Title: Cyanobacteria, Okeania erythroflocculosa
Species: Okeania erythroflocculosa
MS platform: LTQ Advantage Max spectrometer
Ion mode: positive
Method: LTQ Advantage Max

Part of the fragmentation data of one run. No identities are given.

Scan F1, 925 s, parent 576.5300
M/Z & Intensity \\
252.2755 & 72 \\
333.1863 & 999 \\
333.9261 & 260 \\
495.4330 & 503 \\
496.3310 & 84 \\

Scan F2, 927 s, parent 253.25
M/Z & Intensity \\
119.0832 & 41 \\
123.1491 & 184 \\
133.0316 & 191 \\
141.0542 & 141 \\
143.0226 & 45 \\
149.0939 & 45 \\
151.1341 & 46 \\
157.1633 & 40 \\
165.0467 & 100 \\
179.1301 & 167 \\
183.0001 & 118 \\
184.9997 & 48 \\
186.7878 & 44 \\
188.8031 & 69 \\
190.9753 & 41 \\
192.1472 & 150 \\
195.2512 & 197 \\
196.8038 & 149 \\
198.1555 & 200 \\
211.1368 & 261 \\
217.0966 & 252 \\
225.2049 & 470 \\
226.1668 & 108 \\
229.9339 & 47 \\
235.2052 & 999 \\

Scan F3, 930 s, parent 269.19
M/Z & Intensity \\
107.0703 & 61 \\
121.0790 & 54 \\
135.1409 & 84 \\
146.9480 & 48 \\
149.0963 & 47 \\
154.9166 & 50 \\
161.1508 & 113 \\
163.1685 & 69 \\
168.9182 & 87 \\
176.9743 & 135 \\
190.9252 & 141 \\
194.2291 & 61 \\
195.2432 & 71 \\
204.9725 & 394 \\
209.2180 & 187 \\
210.9017 & 56 \\
213.0633 & 125 \\
215.0431 & 71 \\
219.1443 & 186 \\
223.2326 & 121 \\
227.1823 & 52 \\
231.7571 & 120 \\
233.1659 & 207 \\
237.0486 & 563 \\
241.0383 & 568 \\
242.1460 & 56 \\
242.8403 & 46 \\
251.0219 & 999 \\
251.9651 & 79 \\
254.7435 & 89 \\
256.2849 & 42 \\

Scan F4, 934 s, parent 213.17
M/Z & Intensity \\
177.1103 & 113 \\
180.9912 & 999 \\
195.0805 & 269 \\

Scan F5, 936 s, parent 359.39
M/Z & Intensity \\
147.1099 & 109 \\
164.1598 & 72 \\
185.0119 & 340 \\
192.1567 & 92 \\
201.0889 & 42 \\
240.2132 & 117 \\
244.3069 & 42 \\
251.1671 & 999 \\
265.0562 & 100 \\
271.1183 & 102 \\
277.7188 & 442 \\
292.7572 & 181 \\
303.1618 & 46 \\
317.3221 & 136 \\
323.0028 & 92 \\
330.0917 & 54 \\
331.0958 & 127 \\
335.7306 & 59 \\
341.3909 & 726 \\
342.3136 & 65 \\
345.3296 & 45 \\
352.7493 & 45 \\

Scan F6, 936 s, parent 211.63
M/Z & Intensity \\
69.0389 & 72 \\
81.0908 & 336 \\
85.0047 & 75 \\
86.0661 & 45 \\
94.0846 & 60 \\
94.8846 & 598 \\
96.9770 & 80 \\
107.0613 & 176 \\
109.0344 & 270 \\
111.0522 & 141 \\
119.1405 & 63 \\
120.9640 & 42 \\
123.1136 & 494 \\
126.9855 & 347 \\
132.9526 & 103 \\
137.0795 & 351 \\
139.0054 & 83 \\
141.1365 & 210 \\
150.9082 & 101 \\
155.0047 & 999 \\
165.0885 & 943 \\
165.8302 & 246 \\
169.1127 & 272 \\
170.1559 & 87 \\
175.0594 & 260 \\
176.1008 & 67 \\
179.1635 & 107 \\
182.9269 & 117 \\
183.8619 & 338 \\
193.1465 & 886 \\
194.2110 & 264 \\
197.2173 & 95 \\
198.0643 & 44 \\
206.8970 & 95 \\

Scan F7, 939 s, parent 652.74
M/Z & Intensity \\
243.1182 & 85 \\
271.1044 & 151 \\
345.2004 & 130 \\
346.8339 & 196 \\
370.0478 & 66 \\
371.3343 & 69 \\
423.4778 & 112 \\
471.3127 & 77 \\
487.5841 & 200 \\
488.5919 & 419 \\
489.4343 & 490 \\
490.2257 & 999 \\
490.9306 & 349 \\
493.7927 & 81 \\
501.4401 & 164 \\
516.3235 & 281 \\
532.7039 & 70 \\
538.0449 & 392 \\
561.7666 & 72 \\
569.1991 & 135 \\
571.8674 & 129 \\
572.6012 & 117 \\
575.2964 & 76 \\
589.3135 & 138 \\
591.5795 & 278 \\
593.5862 & 224 \\
594.4266 & 119 \\
602.3883 & 116 \\
603.1859 & 142 \\
609.4103 & 719 \\
620.3510 & 78 \\
621.1503 & 171 \\
626.6884 & 190 \\
634.7945 & 663 \\
635.5712 & 210 \\
637.4791 & 107 \\

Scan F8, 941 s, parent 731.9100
M/Z & Intensity \\
251.3182 & 272 \\
283.3216 & 169 \\
334.2667 & 280 \\
348.3342 & 488 \\
370.2986 & 231 \\
376.3195 & 172 \\
394.0624 & 254 \\
404.1357 & 313 \\
408.2305 & 167 \\
424.2576 & 233 \\
463.4564 & 272 \\
478.4786 & 172 \\
489.3586 & 414 \\
491.4614 & 285 \\
521.7997 & 377 \\
564.8448 & 210 \\
570.4910 & 449 \\
573.9582 & 545 \\
579.4177 & 289 \\
594.4423 & 469 \\
611.2437 & 233 \\
616.7932 & 171 \\
645.6584 & 414 \\
651.4904 & 492 \\
670.8009 & 421 \\
672.5853 & 541 \\
673.3524 & 477 \\
674.4155 & 457 \\
687.6440 & 336 \\
688.6696 & 224 \\
692.9877 & 296 \\
694.8896 & 223 \\
696.3381 & 226 \\
699.1797 & 250 \\
700.3461 & 962 \\
714.1842 & 999 \\

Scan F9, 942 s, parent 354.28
M/Z & Intensity \\
103.0016 & 512 \\
174.9120 & 999 \\
262.1232 & 122 \\
336.1591 & 311 \\
336.9087 & 303 \\

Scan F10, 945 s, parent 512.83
M/Z & Intensity \\
236.1950 & 61 \\
256.1372 & 67 \\
260.0146 & 61 \\
349.2201 & 58 \\
353.1981 & 97 \\
357.9724 & 42 \\
371.3888 & 156 \\
383.3812 & 44 \\
421.0966 & 65 \\
433.2908 & 79 \\
443.9864 & 52 \\
451.3961 & 64 \\
452.1671 & 59 \\
455.2352 & 999 \\
456.1288 & 218 \\
467.3913 & 48 \\
469.3936 & 129 \\
475.3211 & 51 \\
477.4288 & 107 \\
481.0104 & 47 \\
483.1840 & 137 \\
484.1412 & 116 \\
486.8072 & 94 \\
494.5545 & 165 \\
497.5519 & 225 \\
498.4675 & 54 \\
507.4494 & 42 \\

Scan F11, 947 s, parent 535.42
M/Z & Intensity \\
185.0753 & 241 \\
203.0829 & 642 \\
259.0879 & 999 \\
260.1211 & 53 \\
373.1985 & 622 \\
374.2712 & 79 \\
387.3926 & 40 \\
439.4677 & 47 \\
479.3425 & 130 \\
507.3047 & 65 \\
517.3057 & 81 \\
525.8431 & 85 \\

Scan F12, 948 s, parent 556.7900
M/Z & Intensity \\
195.0593 & 61 \\
285.1064 & 49 \\
361.2856 & 94 \\
406.1471 & 94 \\
407.8752 & 76 \\
411.1105 & 101 \\
434.4429 & 51 \\
437.5229 & 117 \\
467.2125 & 54 \\
474.5651 & 81 \\
483.0443 & 163 \\
485.2312 & 197 \\
496.5531 & 79 \\
497.3130 & 148 \\
498.4575 & 79 \\
510.9808 & 170 \\
511.6212 & 510 \\
518.9437 & 74 \\
520.3296 & 87 \\
522.1675 & 241 \\
524.4738 & 329 \\
527.6302 & 397 \\
531.2783 & 51 \\
537.8027 & 72 \\
538.6417 & 562 \\
539.5094 & 999 \\
554.5781 & 82 \\

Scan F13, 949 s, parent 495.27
M/Z & Intensity \\
145.0950 & 91 \\
156.9976 & 121 \\
159.0797 & 225 \\
161.0965 & 252 \\
169.0710 & 105 \\
171.0398 & 219 \\
173.1856 & 201 \\
175.1821 & 180 \\
177.1224 & 98 \\
183.2202 & 163 \\
197.1471 & 147 \\
199.2073 & 257 \\
200.9650 & 103 \\
209.2033 & 118 \\
213.0821 & 118 \\
215.1961 & 110 \\
237.1606 & 100 \\
239.1771 & 177 \\
241.2581 & 859 \\
243.1614 & 91 \\
253.2416 & 138 \\
257.3151 & 147 \\
259.3017 & 394 \\
265.2468 & 104 \\
267.0534 & 85 \\
269.1809 & 92 \\
283.3087 & 100 \\
301.2516 & 94 \\
331.1983 & 153 \\
333.1506 & 999 \\
349.3297 & 120 \\
367.3054 & 154 \\
403.1797 & 111 \\
441.3048 & 328 \\
459.3448 & 184 \\
477.3739 & 293 \\

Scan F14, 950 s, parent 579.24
M/Z & Intensity \\
341.1951 & 351 \\
353.2255 & 999 \\
561.2348 & 884 \\

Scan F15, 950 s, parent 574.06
M/Z & Intensity \\
184.1031 & 107 \\
311.3402 & 69 \\
321.2534 & 181 \\
329.2935 & 999 \\
331.1748 & 61 \\
385.0635 & 304 \\
396.0408 & 83 \\
415.7173 & 171 \\
446.4607 & 89 \\
460.0051 & 166 \\
471.6660 & 180 \\
487.4489 & 67 \\
493.2103 & 127 \\
496.1997 & 89 \\
497.3193 & 61 \\
500.3701 & 89 \\
501.3009 & 60 \\
513.4585 & 87 \\
517.1556 & 209 \\
526.6203 & 101 \\
527.4308 & 503 \\
528.4352 & 253 \\
530.3523 & 268 \\
531.4608 & 188 \\
538.9811 & 688 \\
541.5137 & 541 \\
546.0206 & 208 \\
555.2081 & 315 \\
555.8161 & 475 \\
556.8702 & 540 \\
557.6292 & 379 \\
559.3147 & 235 \\
560.5050 & 174 \\
563.2220 & 177 \\

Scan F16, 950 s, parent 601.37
M/Z & Intensity \\
198.9217 & 140 \\
229.0611 & 126 \\
270.9344 & 783 \\
272.1413 & 52 \\
288.9752 & 643 \\
290.0169 & 44 \\
345.0392 & 999 \\
346.0504 & 75 \\
580.9723 & 55 \\

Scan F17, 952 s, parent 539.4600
M/Z & Intensity \\
190.9948 & 189 \\
208.9708 & 60 \\
221.0265 & 56 \\
239.0289 & 787 \\
257.2392 & 363 \\
264.9574 & 209 \\
273.7629 & 47 \\
313.1822 & 999 \\
355.1782 & 163 \\
503.1476 & 49 \\
521.2988 & 60 \\

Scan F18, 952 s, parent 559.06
M/Z & Intensity \\
194.8746 & 234 \\
247.0396 & 875 \\
290.3200 & 147 \\
333.0167 & 179 \\
359.2919 & 335 \\
397.6674 & 417 \\
414.0586 & 432 \\
433.1591 & 393 \\
467.0121 & 755 \\
492.9706 & 88 \\
496.4579 & 120 \\
498.2035 & 172 \\
499.2430 & 999 \\
503.2481 & 238 \\
512.4927 & 509 \\
513.4038 & 54 \\
514.3152 & 370 \\
515.4463 & 251 \\
516.5223 & 454 \\
523.8144 & 406 \\
530.3967 & 81 \\
531.3899 & 351 \\
540.8669 & 542 \\
543.5255 & 205 \\
544.4977 & 257 \\
545.3995 & 493 \\

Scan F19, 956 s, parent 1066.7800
M/Z & Intensity \\
341.2745 & 130 \\
579.1465 & 999 \\
596.0378 & 216 \\
684.1174 & 145 \\
714.2143 & 47 \\
927.7972 & 136 \\
996.9911 & 108 \\
1005.4475 & 270 \\

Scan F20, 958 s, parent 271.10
M/Z & Intensity \\
102.8764 & 83 \\
123.1202 & 106 \\
143.1501 & 179 \\
147.0076 & 66 \\
152.8554 & 80 \\
156.1182 & 211 \\
163.1625 & 403 \\
164.0471 & 79 \\
170.9569 & 82 \\
178.1490 & 93 \\
187.1302 & 291 \\
195.2399 & 168 \\
201.9090 & 97 \\
205.1432 & 62 \\
209.0467 & 367 \\
211.1764 & 133 \\
213.0851 & 69 \\
217.2197 & 66 \\
221.1989 & 80 \\
229.1148 & 169 \\
235.1991 & 172 \\
238.9542 & 999 \\
242.9214 & 111 \\
253.0677 & 737 \\
256.1834 & 92 \\
263.1267 & 107 \\

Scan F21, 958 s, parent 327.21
M/Z & Intensity \\
151.0087 & 134 \\
175.0039 & 43 \\
228.0108 & 82 \\
233.1091 & 66 \\
235.1438 & 999 \\
236.8781 & 119 \\
250.7903 & 165 \\
253.0734 & 45 \\
266.9487 & 60 \\
271.0072 & 42 \\
291.3280 & 45 \\
309.1685 & 409 \\
310.3118 & 107 \\
313.3330 & 69 \\
318.1128 & 108 \\

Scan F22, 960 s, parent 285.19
M/Z & Intensity \\
88.0755 & 75 \\
102.1206 & 42 \\
111.9229 & 44 \\
223.0485 & 105 \\
235.0426 & 57 \\
240.3038 & 999 \\
243.1215 & 59 \\
253.0460 & 69 \\
256.9377 & 44 \\
267.0511 & 273 \\
275.7405 & 41 \\

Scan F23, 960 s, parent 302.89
M/Z & Intensity \\
105.0428 & 101 \\
118.9507 & 78 \\
121.1010 & 151 \\
126.9930 & 212 \\
139.9550 & 45 \\
144.9956 & 207 \\
159.0576 & 48 \\
161.1496 & 126 \\
173.9401 & 65 \\
185.1885 & 157 \\
187.1011 & 99 \\
189.2104 & 101 \\
199.1590 & 285 \\
201.1301 & 47 \\
202.8736 & 221 \\
209.0452 & 77 \\
211.1467 & 235 \\
213.0032 & 105 \\
215.1632 & 159 \\
226.1657 & 110 \\
231.1304 & 49 \\
234.8213 & 48 \\
242.2989 & 227 \\
243.2681 & 63 \\
245.1452 & 87 \\
247.8825 & 43 \\
264.2445 & 88 \\
265.2583 & 114 \\
275.1216 & 288 \\
279.1147 & 41 \\
280.2020 & 98 \\
285.2371 & 999 \\
295.9324 & 196 \\

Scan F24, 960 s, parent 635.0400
M/Z & Intensity \\
201.1746 & 227 \\
261.8233 & 88 \\
305.2564 & 156 \\
305.9991 & 166 \\
311.3578 & 326 \\
335.3820 & 999 \\
353.3502 & 498 \\
373.4313 & 575 \\
381.4529 & 254 \\
386.6839 & 129 \\
420.4294 & 154 \\
437.1951 & 229 \\
459.1153 & 326 \\
464.3328 & 49 \\
477.5668 & 95 \\
484.2391 & 416 \\
499.6780 & 193 \\
503.6828 & 283 \\
511.3719 & 302 \\
515.4156 & 147 \\
517.6648 & 138 \\
523.8916 & 99 \\
531.5184 & 222 \\
547.3663 & 144 \\
555.1670 & 261 \\
558.3521 & 206 \\
571.9930 & 214 \\
591.0810 & 278 \\
591.7523 & 271 \\
596.6143 & 251 \\
603.2880 & 96 \\
606.8036 & 672 \\
608.1437 & 191 \\
616.5493 & 462 \\
617.1820 & 380 \\
621.3349 & 144 \\

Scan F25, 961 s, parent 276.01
M/Z & Intensity \\
119.0236 & 59 \\
131.0378 & 71 \\
142.8669 & 55 \\
147.1168 & 102 \\
154.9391 & 67 \\
159.0457 & 62 \\
161.0499 & 186 \\
171.0687 & 45 \\
174.1224 & 42 \\
195.1178 & 781 \\
196.2113 & 62 \\
201.0331 & 44 \\
202.2531 & 127 \\
203.0106 & 172 \\
218.7975 & 112 \\
221.0504 & 52 \\
233.1104 & 46 \\
240.1959 & 74 \\
241.2787 & 77 \\
242.2286 & 88 \\
267.2175 & 999 \\

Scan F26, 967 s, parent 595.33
M/Z & Intensity \\
264.7160 & 125 \\
282.1122 & 123 \\
282.7245 & 356 \\
300.2813 & 180 \\
311.3617 & 47 \\
313.7659 & 77 \\
328.0065 & 49 \\
329.1144 & 126 \\
330.1363 & 391 \\
331.1438 & 97 \\
357.1362 & 88 \\
368.4128 & 68 \\
369.1203 & 869 \\
370.0773 & 177 \\
374.3142 & 113 \\
381.2865 & 44 \\
382.3709 & 68 \\
383.4007 & 87 \\
384.4313 & 99 \\
385.4512 & 148 \\
386.4048 & 294 \\
397.1635 & 142 \\
455.1486 & 106 \\
467.1466 & 246 \\
493.2614 & 98 \\
507.1694 & 163 \\
508.2809 & 51 \\
535.1718 & 999 \\
536.1924 & 258 \\
559.1989 & 119 \\
560.1017 & 45 \\
577.1487 & 590 \\
578.2823 & 156 \\

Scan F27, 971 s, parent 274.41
M/Z & Intensity \\
83.0163 & 446 \\
84.9362 & 999 \\
97.0519 & 447 \\
151.1077 & 48 \\
188.1220 & 66 \\
200.2320 & 238 \\
204.1435 & 42 \\
231.1513 & 46 \\
260.1315 & 62 \\

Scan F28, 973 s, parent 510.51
M/Z & Intensity \\
184.9689 & 520 \\
203.1593 & 273 \\
259.2075 & 805 \\
340.4112 & 105 \\
349.3258 & 999 \\
375.3017 & 105 \\
450.2282 & 55 \\
451.3552 & 118 \\
454.1602 & 79 \\
465.2655 & 76 \\
469.4819 & 97 \\
473.0647 & 51 \\
475.3308 & 104 \\
480.1001 & 71 \\
481.2053 & 174 \\
482.2285 & 413 \\
483.4368 & 70 \\
487.4862 & 92 \\
492.1286 & 281 \\
493.2065 & 267 \\
493.8613 & 184 \\
495.3134 & 225 \\
496.4120 & 256 \\

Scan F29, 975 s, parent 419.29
M/Z & Intensity \\
185.0706 & 167 \\
229.1575 & 124 \\
387.6897 & 386 \\
388.3326 & 262 \\
393.9482 & 97 \\
396.6774 & 999 \\
397.2843 & 654 \\
397.9220 & 90 \\
410.3543 & 518 \\

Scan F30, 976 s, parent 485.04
M/Z & Intensity \\
197.0156 & 58 \\
212.1517 & 100 \\
246.2861 & 47 \\
257.2341 & 98 \\
424.2854 & 999 \\
425.3632 & 167 \\

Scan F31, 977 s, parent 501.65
M/Z & Intensity \\
172.9864 & 105 \\
233.2734 & 101 \\
235.2523 & 105 \\
305.2914 & 155 \\
313.2635 & 311 \\
338.1097 & 93 \\
360.1878 & 57 \\
361.2748 & 110 \\
365.2469 & 432 \\
382.7821 & 146 \\
415.9582 & 72 \\
424.1625 & 110 \\
425.7518 & 97 \\
433.3827 & 167 \\
435.3022 & 232 \\
441.2851 & 58 \\
442.2318 & 94 \\
443.3510 & 187 \\
444.3957 & 219 \\
446.1703 & 237 \\
449.0245 & 48 \\
458.1160 & 999 \\
465.3514 & 85 \\
470.3148 & 82 \\
473.4182 & 189 \\
474.4056 & 875 \\
483.3715 & 743 \\
486.1566 & 500 \\
487.2189 & 167 \\

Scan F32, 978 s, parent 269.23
M/Z & Intensity \\
96.9659 & 77 \\
109.0647 & 53 \\
145.1315 & 78 \\
155.1448 & 52 \\
177.0018 & 69 \\
181.1395 & 102 \\
194.0155 & 63 \\
195.2197 & 128 \\
199.0066 & 70 \\
205.0454 & 378 \\
209.1660 & 107 \\
213.0386 & 342 \\
225.9229 & 55 \\
232.1177 & 49 \\
233.1920 & 257 \\
237.0705 & 611 \\
240.7241 & 158 \\
251.1044 & 999 \\

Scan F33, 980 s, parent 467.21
M/Z & Intensity \\
142.1042 & 45 \\
142.9186 & 52 \\
210.8053 & 61 \\
228.2077 & 132 \\
229.0548 & 542 \\
240.9495 & 55 \\
312.2422 & 721 \\
329.1636 & 115 \\
333.3539 & 94 \\
335.3045 & 219 \\
349.0145 & 70 \\
381.0883 & 68 \\
386.2720 & 88 \\
392.6760 & 187 \\
404.2420 & 42 \\
405.1160 & 84 \\
407.0313 & 141 \\
409.9452 & 163 \\
421.7854 & 209 \\
438.2920 & 57 \\
449.3714 & 999 \\
452.1940 & 215 \\
453.2152 & 217 \\
456.1839 & 70 \\
462.9410 & 75 \\

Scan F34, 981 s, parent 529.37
M/Z & Intensity \\
198.8988 & 999 \\
437.2511 & 218 \\
508.9095 & 59 \\
511.0776 & 129 \\

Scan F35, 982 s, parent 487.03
M/Z & Intensity \\
228.1755 & 56 \\
232.1316 & 142 \\
284.3073 & 90 \\
285.2929 & 137 \\
300.1922 & 72 \\
319.1770 & 60 \\
354.2539 & 106 \\
355.0613 & 232 \\
359.3307 & 230 \\
361.1678 & 874 \\
382.7998 & 247 \\
391.2984 & 233 \\
397.0608 & 184 \\
410.4135 & 127 \\
415.4852 & 110 \\
425.8170 & 106 \\
428.4228 & 106 \\
429.4803 & 158 \\
430.4976 & 192 \\
444.1013 & 49 \\
445.2961 & 136 \\
449.2425 & 50 \\
457.5602 & 184 \\
459.4514 & 783 \\
460.2362 & 225 \\
460.8690 & 83 \\
464.9458 & 807 \\
468.4935 & 662 \\
469.4513 & 999 \\
471.1252 & 190 \\
472.2139 & 430 \\
473.2962 & 209 \\

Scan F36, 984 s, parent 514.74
M/Z & Intensity \\
204.1385 & 126 \\
230.2292 & 167 \\
241.2119 & 112 \\
252.1671 & 88 \\
258.7905 & 78 \\
263.0141 & 201 \\
277.0399 & 78 \\
308.7460 & 59 \\
320.1118 & 152 \\
350.2444 & 295 \\
353.6589 & 517 \\
356.3364 & 96 \\
361.0193 & 136 \\
373.4003 & 349 \\
374.3873 & 142 \\
390.3371 & 252 \\
392.7604 & 151 \\
418.9961 & 102 \\
423.9862 & 187 \\
431.2472 & 149 \\
437.8028 & 83 \\
449.4424 & 83 \\
455.0712 & 284 \\
457.5007 & 179 \\
458.2268 & 80 \\
470.1961 & 99 \\
471.2427 & 310 \\
472.3551 & 182 \\
478.2093 & 206 \\
479.2740 & 353 \\
483.3235 & 240 \\
485.2464 & 126 \\
496.3521 & 999 \\
497.1960 & 191 \\
500.4619 & 160 \\
507.1161 & 67 \\

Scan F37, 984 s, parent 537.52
M/Z & Intensity \\
185.0375 & 269 \\
203.0513 & 896 \\
204.1507 & 56 \\
259.1281 & 999 \\
260.1074 & 88 \\
375.2296 & 501 \\
376.3947 & 86 \\
481.5483 & 53 \\
519.2192 & 99 \\
520.4274 & 52 \\

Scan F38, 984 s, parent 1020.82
M/Z & Intensity \\
301.2936 & 778 \\
360.9650 & 114 \\
395.1925 & 102 \\
413.0710 & 162 \\
529.4985 & 58 \\
535.2112 & 246 \\
582.9396 & 263 \\
609.4648 & 124 \\
635.0184 & 141 \\
690.2949 & 393 \\
691.2726 & 999 \\
727.0948 & 41 \\
752.3932 & 526 \\
761.1574 & 131 \\
845.2865 & 243 \\
859.7853 & 480 \\
900.1661 & 160 \\
910.5764 & 184 \\
928.1696 & 120 \\
929.0172 & 288 \\
932.8201 & 205 \\
1001.7832 & 96 \\

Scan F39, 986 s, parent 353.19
M/Z & Intensity \\
149.0458 & 42 \\
163.0617 & 58 \\
173.1342 & 55 \\
177.1713 & 44 \\
187.1310 & 46 \\
243.2888 & 341 \\
261.1904 & 999 \\
279.2524 & 149 \\
317.2778 & 46 \\
334.7317 & 47 \\
335.3688 & 331 \\

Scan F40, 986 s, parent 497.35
M/Z & Intensity \\
159.0459 & 72 \\
161.1740 & 61 \\
163.1318 & 41 \\
171.1270 & 62 \\
173.1095 & 74 \\
182.9973 & 64 \\
185.2097 & 56 \\
187.1396 & 50 \\
199.1085 & 51 \\
201.1846 & 52 \\
213.1760 & 57 \\
223.1775 & 44 \\
243.2791 & 145 \\
261.2275 & 223 \\
277.2468 & 44 \\
279.2470 & 52 \\
299.2472 & 53 \\
301.2552 & 43 \\
303.2966 & 101 \\
315.3438 & 97 \\
317.3165 & 84 \\
323.2945 & 50 \\
327.2919 & 86 \\
333.2974 & 84 \\
335.3276 & 999 \\
341.2617 & 73 \\
345.1643 & 51 \\
351.2164 & 191 \\
353.2358 & 52 \\
369.3569 & 194 \\
387.3741 & 82 \\
405.2821 & 77 \\
425.3742 & 48 \\
443.2913 & 341 \\
461.2944 & 206 \\
479.2517 & 301 \\
